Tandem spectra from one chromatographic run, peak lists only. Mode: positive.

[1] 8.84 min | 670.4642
117.0929/43
149.0613/15
175.1355/28
186.1267/16
233.1790/16
331.2089/15
389.2537/29
407.2106/24
447.2946/35
505.3430/33
563.3817/31
617.3116/14
621.4211/20
670.4638/1000

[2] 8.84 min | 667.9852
117.0923/1000
157.1055/409
175.1358/842
186.1276/631
233.1772/489
255.1600/322
313.2012/368
325.2030/326
365.1392/635
389.2539/703
447.2971/772
505.3390/830
563.3812/583
621.4221/493

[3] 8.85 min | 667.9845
117.0924/1000
157.1241/300
175.1360/820
233.1782/452
313.2034/427
325.2041/307
365.1382/356
389.2554/727
407.2052/342
447.2956/697
505.3381/669
563.3846/609
621.4230/543
665.4995/322

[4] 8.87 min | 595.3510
199.1340/35
463.1951/46
481.2089/64
519.2653/41
537.2720/246
538.2775/96
539.2908/44
592.3987/214
593.3348/1000
593.4007/101
595.3497/349

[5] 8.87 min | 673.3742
407.2083/89
669.9577/48
670.4630/1000
670.9648/773
671.4668/337
673.3759/210

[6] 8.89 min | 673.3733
407.2074/129
617.3096/36
669.9554/180
670.4614/1000
670.9631/731
671.4659/311
673.3735/270

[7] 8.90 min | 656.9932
115.0762/1000
117.0917/527
175.1341/570
233.1762/210
305.1601/297
313.2016/222
331.2118/238
387.2379/292
389.2532/401
445.2824/237
447.2944/370
505.3399/318
563.3815/243
621.4170/315

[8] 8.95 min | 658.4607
81.0317/99
115.0764/1000
117.0916/256
157.1203/151
173.1198/115
175.1325/148
311.1864/145
369.2292/99
387.2354/260
445.2798/214
503.3200/163
655.4386/367
655.9399/149
656.4361/117

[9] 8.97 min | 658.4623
115.0758/715
117.0933/104
175.1335/106
329.1923/107
369.2236/94
387.2363/226
389.2514/100
445.2801/186
503.3208/111
563.3822/142
655.4380/1000
655.9376/518
656.4375/370
656.9348/102

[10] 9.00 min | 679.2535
117.0920/63
133.0879/34
175.1352/30
337.1062/479
338.1095/89
365.1374/1000
366.1398/222
367.1438/37

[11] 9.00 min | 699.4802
117.0911/56
157.1059/20
175.1343/36
233.1770/20
311.2966/15
331.2076/15
371.2392/15
389.2491/38
447.2908/39
505.3407/34
563.3812/34
621.4189/22
679.4655/19
699.4807/1000

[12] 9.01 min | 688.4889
115.0762/30
117.0915/166
157.1067/34
175.1331/129
233.1756/63
389.2521/62
447.2945/98
505.3369/60
563.3789/44
621.4147/44
679.4668/46
686.4545/1000
686.9547/772

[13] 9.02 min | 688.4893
117.0918/221
157.1222/71
175.1330/182
233.1764/95
313.2008/56
331.2085/71
389.2524/121
447.2936/138
505.3389/101
563.3757/82
621.4203/62
679.4598/66
686.4531/1000
686.9552/663

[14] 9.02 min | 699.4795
117.0914/29
157.1036/15
175.1332/32
186.1230/19
233.1758/21
313.1960/17
389.2518/28
447.2929/31
448.2985/15
505.3351/42
563.3771/38
621.4163/21
679.4611/20
699.4788/1000

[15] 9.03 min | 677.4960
87.0455/47
99.0798/46
108.0866/72
115.0757/40
117.0911/94
137.1078/40
157.1233/45
175.1339/72
233.1746/44
337.1056/461
338.1081/87
365.1373/1000
366.1402/187
675.3740/33

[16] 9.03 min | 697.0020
117.0920/1000
157.1040/415
175.1340/884
186.1254/467
233.1764/529
313.2000/372
331.2091/281
389.2537/681
447.2949/753
505.3351/605
563.3793/535
621.4176/522
664.4420/338
679.4656/420

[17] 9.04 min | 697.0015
117.0917/1000
175.1337/683
186.1238/347
233.1751/535
331.2074/255
371.2402/266
389.2532/616
447.2921/868
448.2946/214
505.3308/481
563.3766/506
621.4196/433
679.4633/337
695.4644/283

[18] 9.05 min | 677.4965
87.0453/74
99.0811/35
108.0864/91
115.0763/49
117.0916/104
137.1069/42
157.1228/48
175.1339/83
233.1759/33
337.1054/467
338.1092/72
365.1367/1000
366.1393/178

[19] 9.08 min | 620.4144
89.0610/38
133.0865/40
144.0777/37
166.0913/39
393.9712/48
413.9761/32
415.9745/37
455.9863/54
475.9928/54
477.9899/109
540.0065/283
541.0050/32
558.0172/109
620.4123/1000

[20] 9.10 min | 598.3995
89.0602/54
133.0866/57
144.0785/26
166.0917/17
177.1127/30
188.1038/12
221.1409/16
333.1880/14
365.1371/12
377.2181/10
421.2411/14
569.3097/6
595.3593/9
598.4006/1000

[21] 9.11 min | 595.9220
89.0603/526
124.0816/149
133.0861/1000
144.0784/372
166.0905/317
177.1130/606
188.1038/181
221.1376/168
333.1858/207
377.2180/210
421.2382/203
569.3225/121
593.3668/119
593.4281/95

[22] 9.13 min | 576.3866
89.0597/30
133.0860/40
144.0783/29
166.0906/20
177.1128/39
261.1104/37
333.1931/14
337.1049/74
338.1045/11
365.1351/32
377.2190/15
421.2460/12
569.3145/13
576.3877/1000

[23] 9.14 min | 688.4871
115.0752/1000
117.0913/232
175.1349/172
311.1863/180
387.2361/273
445.2807/230
503.3169/213
563.3804/177
684.9564/232
685.3187/646
685.4728/171
685.8195/687
686.3226/484
686.8205/368

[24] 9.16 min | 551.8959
71.0880/236
89.0599/738
133.0860/1000
144.0770/506
163.0775/225
166.0915/323
177.1123/883
269.1384/426
337.1042/236
377.2138/311
419.2240/340
421.2468/354
525.2828/223
549.3765/501

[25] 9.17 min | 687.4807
115.0747/189
117.0907/64
175.1332/44
227.1994/45
255.2336/67
387.2341/75
445.2795/85
684.4553/680
684.9570/640
685.3198/1000
685.4602/274
685.8196/878
685.9623/112
687.4764/54

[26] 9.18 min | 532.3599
89.0588/42
133.0873/29
144.0783/30
166.0927/24
177.1137/33
289.1624/20
325.2001/15
377.2127/18
419.2260/20
525.2804/25
532.3604/1000

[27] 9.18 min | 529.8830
89.0612/1000
133.0851/923
144.0780/570
166.0911/545
177.1126/901
221.1322/282
333.1855/233
421.2541/277
527.3942/296
527.4291/370

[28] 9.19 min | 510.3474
85.1034/19
89.0607/51
123.0813/17
133.0869/98
177.1127/58
333.1791/18
421.2416/24
481.2584/22
507.3357/17
508.3566/19
508.5443/21
508.5841/68
510.3463/1000

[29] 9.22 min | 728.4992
117.0919/40
175.1333/28
184.0738/28
186.1236/26
233.1763/25
389.2496/41
447.2934/43
505.3352/52
563.3779/40
724.9717/44
725.4810/42
725.8340/51
726.1671/32
728.4996/1000

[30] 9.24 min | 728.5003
117.0917/45
157.1051/26
175.1339/32
186.1251/26
389.2511/40
447.2937/46
505.3357/45
563.3766/36
621.4188/35
679.4601/27
725.4916/30
725.8326/30
726.1679/25
728.5002/1000

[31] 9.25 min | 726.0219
117.0912/1000
157.1047/415
175.1339/719
186.1249/542
233.1759/480
389.2502/734
447.2923/944
505.3342/957
563.3779/706
621.4213/526
679.4615/519
723.3945/658
724.4000/386
724.4664/611

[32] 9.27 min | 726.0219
117.0918/1000
157.1049/564
175.1341/873
186.1238/514
233.1760/423
331.2100/418
337.1048/364
389.2512/809
447.2930/886
505.3346/924
563.3772/834
621.4179/682
679.4622/597
723.3948/618

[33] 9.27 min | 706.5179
87.0445/167
99.0816/132
108.0862/225
115.0763/163
117.0916/315
137.1069/68
157.1232/167
175.1342/273
184.0738/104
233.1762/114
365.1370/1000
366.1394/197
651.3322/92
703.4605/70

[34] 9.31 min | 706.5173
87.0444/124
99.0814/87
108.0866/144
115.0753/139
117.0916/204
137.1073/60
157.1230/123
175.1335/221
184.0738/109
233.1758/65
315.0362/51
365.1362/1000
366.1411/169
653.3481/51

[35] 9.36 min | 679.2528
337.1049/520
338.1087/87
365.1367/1000
366.1403/232
367.1440/38

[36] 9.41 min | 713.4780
87.0450/63
99.0808/37
115.0760/38
117.0909/82
175.1330/42
233.1778/37
389.2510/42
447.2921/62
505.3387/40
563.3796/42
621.4144/37
679.4587/37
690.4714/36
713.4752/1000

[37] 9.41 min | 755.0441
117.0911/556
157.1048/209
175.1332/530
184.0739/1000
186.1250/310
233.1756/291
313.2005/246
389.2507/460
447.2932/519
505.3339/510
563.3795/380
621.4198/317
679.4595/335
737.5019/230

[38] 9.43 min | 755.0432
117.0912/907
157.1044/375
157.1230/312
175.1337/815
184.0732/1000
186.1250/510
233.1755/377
389.2523/758
447.2953/778
505.3356/919
563.3771/801
621.4174/590
679.4601/524
737.5028/459

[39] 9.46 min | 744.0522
115.0758/492
117.0917/1000
157.1225/333
175.1333/898
233.1752/547
313.1995/260
331.2106/348
389.2530/711
447.2943/856
505.3358/802
563.3788/676
621.4183/559
679.4585/448
737.5042/389

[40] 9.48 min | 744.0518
115.0759/800
117.0917/1000
157.1233/420
175.1331/930
233.1750/470
313.1999/317
331.2098/299
389.2513/814
447.2924/890
505.3348/822
563.3753/576
621.4191/602
679.4608/462
737.5037/354

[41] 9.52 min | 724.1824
117.0923/511
175.1324/330
409.2683/421
438.2910/421
438.7947/281
447.2944/379
467.3107/448
496.3308/445
505.3349/422
621.4151/324
679.4586/380
720.4851/695
720.9875/1000
721.4928/994

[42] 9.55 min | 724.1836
117.0916/636
175.1344/643
409.2670/445
438.2878/616
447.2914/490
467.3102/562
496.3293/391
505.3351/546
563.3773/455
621.4189/452
679.4630/471
720.4834/586
720.9851/1000
721.4886/667

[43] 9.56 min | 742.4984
87.0451/77
115.0749/75
117.0907/71
175.1348/47
233.1755/38
337.1055/33
387.2379/31
389.2537/38
447.2941/39
505.3343/44
563.3783/36
621.4207/36
719.4956/32
742.4977/1000

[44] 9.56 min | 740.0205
87.0443/1000
115.0764/653
117.0922/562
157.1209/570
175.1347/486
200.1214/486
203.1296/457
447.2950/375
475.2893/401
505.3313/432
719.4957/432
737.2003/500
737.4629/557
737.5018/665

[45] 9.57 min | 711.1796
99.0806/116
108.0863/282
115.0749/106
117.0914/246
137.1066/122
157.1232/139
166.1286/131
175.1332/175
233.1755/141
337.1072/122
365.1367/1000
366.1392/835
367.1424/145
505.3340/98

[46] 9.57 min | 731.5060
87.0452/796
99.0819/275
115.0765/226
117.0922/457
157.1229/294
175.1328/306
184.0734/1000
203.1304/285
417.2473/348
475.2875/314
591.3742/196
728.5027/257
728.9922/211
729.5262/199

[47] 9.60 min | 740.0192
87.0440/1000
99.0811/316
117.0907/540
157.1236/438
175.1350/471
203.1290/324
389.2566/359
447.2930/564
475.2863/389
563.3768/344
621.4177/465
679.4612/508
719.4973/437
737.5023/771

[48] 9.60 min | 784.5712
117.0911/307
157.1050/105
157.1226/117
175.1330/320
184.0739/1000
186.1257/176
233.1766/243
389.2522/197
447.2943/287
505.3340/264
563.3773/258
621.4156/251
679.4630/158
737.5034/157

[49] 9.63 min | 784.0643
117.0914/647
157.1051/237
157.1223/264
175.1334/611
184.0739/1000
186.1248/337
233.1758/354
389.2525/498
447.2934/572
505.3362/578
563.3763/504
621.4186/430
679.4614/321
737.5020/308

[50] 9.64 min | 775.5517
115.0757/452
117.0916/1000
157.1051/344
157.1222/397
175.1333/920
186.1256/315
233.1753/489
389.2522/711
447.2934/914
505.3351/786
563.3787/654
621.4199/640
679.4600/553
737.5024/416

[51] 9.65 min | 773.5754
115.0762/484
117.0917/1000
157.1229/502
175.1335/933
186.1249/339
233.1752/489
331.2103/319
389.2517/802
447.2934/979
505.3364/727
563.3789/701
621.4199/554
679.4612/531
737.5068/415

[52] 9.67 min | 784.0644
115.0761/358
117.0919/878
157.1225/435
175.1338/780
184.0740/798
186.1248/493
233.1759/437
389.2535/733
447.2942/1000
505.3367/928
563.3774/710
621.4200/757
679.4625/672
737.5021/486

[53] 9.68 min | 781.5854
115.0753/486
117.0913/881
157.1039/382
175.1332/667
184.0734/617
186.1242/545
233.1750/404
389.2521/710
447.2934/963
505.3362/1000
563.3768/758
621.4178/883
679.4612/643
737.5000/539

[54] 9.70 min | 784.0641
115.0751/438
117.0915/971
157.1232/441
175.1334/864
184.0742/1000
186.1259/451
233.1744/493
389.2514/883
447.2926/965
505.3342/927
563.3763/895
621.4199/734
679.4594/663
737.5031/562

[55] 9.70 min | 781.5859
115.0762/570
117.0912/972
157.1219/518
175.1337/845
184.0745/828
186.1245/478
233.1751/450
389.2519/794
447.2934/1000
505.3353/977
563.3771/798
621.4205/912
679.4615/784
737.4992/590

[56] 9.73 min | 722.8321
89.0609/84
117.0913/87
133.0868/84
233.1740/69
389.2478/94
409.2613/84
438.2902/95
447.2926/80
467.3079/96
496.3322/85
505.3346/77
525.3467/70
679.4664/90
722.8296/1000

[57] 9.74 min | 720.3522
117.0911/740
175.1325/540
380.2468/729
389.2505/571
409.2682/718
438.2875/1000
447.2933/866
467.3092/802
496.3330/677
505.3333/628
525.3533/528
554.3751/507
577.5189/547
679.4612/538

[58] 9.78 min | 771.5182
87.0445/76
115.0758/63
117.0924/74
157.1232/40
175.1324/36
184.0741/32
389.2501/41
447.2914/52
475.2885/36
505.3325/55
563.3752/44
621.4175/41
679.4585/47
771.5186/1000

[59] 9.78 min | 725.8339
117.0914/66
175.1331/65
380.2460/62
389.2494/74
409.2678/84
438.2886/63
447.2939/106
467.3092/56
496.3316/58
505.3382/65
621.4199/77
679.4572/55
722.8329/69
725.8345/1000

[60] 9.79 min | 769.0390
87.0449/921
99.0814/300
115.0754/524
117.0913/354
157.1227/503
175.1325/323
184.0742/1000
200.1217/531
203.1291/437
337.1052/544
475.2911/504
505.3337/300
627.5358/496
679.4634/382

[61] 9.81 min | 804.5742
115.0759/367
117.0915/840
157.1223/418
175.1342/1000
186.1255/390
233.1749/461
389.2519/725
447.2929/870
505.3347/637
563.3749/584
621.4174/609
679.4625/454
737.5063/371
802.8848/745

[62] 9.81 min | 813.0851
117.0918/1000
157.1214/367
175.1345/967
186.1249/549
233.1755/535
389.2521/754
447.2935/939
505.3349/917
563.3762/850
621.4174/645
679.4600/677
680.4644/370
737.5012/632
795.5444/412

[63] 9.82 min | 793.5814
87.0443/330
99.0809/308
108.0865/622
115.0757/421
117.0915/1000
137.1077/310
157.1237/408
166.1283/199
175.1331/872
184.0730/112
233.1756/464
291.2175/134
447.2950/108
496.3305/149

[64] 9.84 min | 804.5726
115.0757/415
117.0914/1000
157.1228/396
175.1336/787
186.1246/340
233.1752/499
389.2516/739
447.2926/795
505.3345/711
563.3765/643
621.4194/648
679.4628/549
737.5040/429
802.8897/431

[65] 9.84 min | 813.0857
117.0915/901
157.1047/465
157.1224/440
175.1336/922
186.1246/569
233.1757/581
389.2525/787
447.2935/1000
505.3363/896
563.3759/959
621.4197/972
679.4603/789
737.5032/635
795.5453/466

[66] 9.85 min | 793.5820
87.0452/266
99.0809/275
108.0866/689
115.0757/421
117.0913/931
118.0948/83
137.1076/376
157.1229/407
166.1283/193
175.1334/1000
233.1755/333
291.2180/127
367.2735/104
425.3113/122

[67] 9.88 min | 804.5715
115.0759/511
117.0916/1000
157.1051/332
157.1229/451
175.1336/777
233.1763/474
389.2519/666
447.2924/801
505.3351/748
563.3770/664
621.4191/640
679.4602/492
737.5022/421
795.5453/341

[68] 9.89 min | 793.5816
87.0445/334
99.0809/275
108.0865/684
115.0761/595
117.0915/1000
137.1075/291
157.1231/422
166.1296/189
175.1335/822
176.1372/112
233.1752/398
291.2167/129
309.2300/90
367.2704/109

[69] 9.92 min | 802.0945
115.0757/386
117.0912/620
157.1220/265
175.1333/504
233.1753/341
389.2511/484
447.2941/523
505.3353/479
563.3779/451
621.4188/425
679.4612/414
737.5024/348
795.5467/274
800.5399/1000

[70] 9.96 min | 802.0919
115.0761/95
117.0914/186
157.1220/91
175.1332/154
233.1746/70
389.2512/118
447.2931/146
505.3348/138
563.3779/116
621.4188/103
679.4612/102
737.5048/91
795.5435/73
800.5396/1000

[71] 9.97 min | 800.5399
87.0448/76
117.0919/157
157.1225/82
175.1348/105
233.1752/71
389.2517/106
447.2935/119
505.3340/97
563.3787/74
621.4193/98
679.4611/80
737.5031/86
795.5470/78
800.5390/1000

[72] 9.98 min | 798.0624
87.0440/522
115.0751/554
117.0916/1000
157.1225/688
175.1329/682
233.1748/651
389.2515/453
438.2895/744
467.3109/613
496.3319/485
505.3353/467
525.3563/439
679.4637/493
795.5399/635

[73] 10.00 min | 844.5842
117.0922/58
157.1052/34
175.1333/48
186.1254/51
233.1758/34
389.2521/58
447.2929/67
505.3375/59
563.3776/68
621.4197/59
679.4631/45
737.5010/47
795.5411/34
844.5845/1000

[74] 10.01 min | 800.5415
99.0808/137
115.0763/123
117.0918/166
157.1223/117
175.1340/144
186.1245/110
447.2918/118
467.3096/139
505.3338/155
621.4243/111
679.4624/113
737.5051/110
795.5408/123
800.5389/1000

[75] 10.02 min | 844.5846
99.0808/29
117.0915/60
157.1222/30
175.1336/54
186.1242/46
389.2520/62
447.2921/81
505.3366/65
563.3770/67
621.4199/64
679.4620/61
737.5044/46
795.5432/33
844.5842/1000

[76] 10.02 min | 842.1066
115.0758/379
117.0913/1000
157.1038/419
157.1216/427
175.1335/886
186.1249/605
233.1749/484
389.2516/658
447.2917/909
505.3351/861
563.3774/852
621.4208/815
679.4603/786
737.5041/556

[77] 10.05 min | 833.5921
99.0808/308
115.0757/485
117.0915/1000
157.1223/473
175.1334/839
186.1246/319
233.1753/415
389.2516/552
447.2924/749
505.3350/679
563.3759/566
621.4188/539
679.4600/530
737.5017/391

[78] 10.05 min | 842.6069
117.0908/759
157.1223/417
175.1335/785
186.1249/601
233.1758/610
389.2518/685
447.2922/1000
505.3352/957
563.3758/897
621.4182/891
679.4618/881
680.4640/326
737.5018/652
795.5441/489

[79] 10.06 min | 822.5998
87.0446/324
99.0806/324
108.0864/692
115.0757/466
117.0916/1000
137.1071/330
157.1227/478
166.1278/183
175.1333/938
176.1377/121
233.1742/436
291.2163/141
367.2697/118
425.3121/101

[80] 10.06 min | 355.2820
149.0612/54
355.2828/1000

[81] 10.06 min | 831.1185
115.0754/512
117.0914/1000
157.1228/460
175.1331/753
233.1752/450
389.2509/558
447.2928/700
505.3347/740
563.3765/591
621.4208/522
679.4613/508
737.5016/446
795.5439/340
829.5613/327

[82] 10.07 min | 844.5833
117.0916/49
157.1045/30
157.1219/25
175.1333/38
186.1243/37
389.2513/55
447.2934/69
505.3351/72
563.3762/64
621.4185/58
679.4604/61
737.5016/51
795.5444/38
844.5835/1000

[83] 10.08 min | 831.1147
115.0755/524
117.0917/1000
157.1227/426
175.1336/814
186.1247/373
233.1753/559
389.2525/659
447.2919/766
505.3358/745
563.3770/606
621.4183/661
679.4611/596
737.5004/519
829.5607/569

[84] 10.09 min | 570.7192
155.0801/64
174.0717/131
203.0923/79
209.0320/57
232.1131/77
249.0631/99
261.1375/68
307.1040/44
389.2512/47
423.1884/42
447.2921/62
505.3401/54
563.3748/57
570.7192/1000

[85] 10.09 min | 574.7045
174.0732/488
203.0939/245
209.0331/284
232.1136/228
247.0493/290
249.0650/442
307.1049/215
337.1040/213
365.1404/405
447.2948/216
505.3351/222
563.3821/253
571.3891/1000
571.7239/600

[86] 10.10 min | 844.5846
117.0913/47
157.1047/34
175.1336/41
186.1245/39
389.2516/52
447.2933/65
505.3356/66
563.3773/64
621.4184/67
679.4611/60
680.4652/27
737.5035/53
795.5439/37
844.5846/1000

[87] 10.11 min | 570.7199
117.0919/64
154.0595/51
174.0727/124
203.0937/122
204.0905/54
232.1142/100
247.0477/78
249.0638/119
261.1361/51
423.1893/63
447.2918/78
539.2765/53
563.3763/57
570.7197/1000

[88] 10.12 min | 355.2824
105.0348/44
163.0763/61
355.2829/1000

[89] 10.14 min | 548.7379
79.0670/176
87.0458/671
99.0808/393
115.0760/302
117.0916/608
175.1373/263
233.1730/194
298.3518/164
299.3474/151
337.1039/1000
338.1071/242
365.1408/153
545.4051/167
546.4078/176

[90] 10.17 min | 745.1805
99.0810/89
117.0917/131
175.1347/123
380.2476/80
409.2678/128
438.2882/142
447.2896/101
467.3100/144
505.3325/79
525.3553/100
563.3751/108
679.4576/86
737.5003/112
745.1814/1000

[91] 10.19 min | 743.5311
117.0910/748
157.1226/893
175.1346/885
389.2512/698
409.2715/773
438.2869/861
447.2947/899
467.3116/1000
496.3332/618
505.3353/869
563.3781/894
621.4173/752
679.4633/846
737.5078/883

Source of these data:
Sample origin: Homo sapiens
Mass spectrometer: maXis
Preparation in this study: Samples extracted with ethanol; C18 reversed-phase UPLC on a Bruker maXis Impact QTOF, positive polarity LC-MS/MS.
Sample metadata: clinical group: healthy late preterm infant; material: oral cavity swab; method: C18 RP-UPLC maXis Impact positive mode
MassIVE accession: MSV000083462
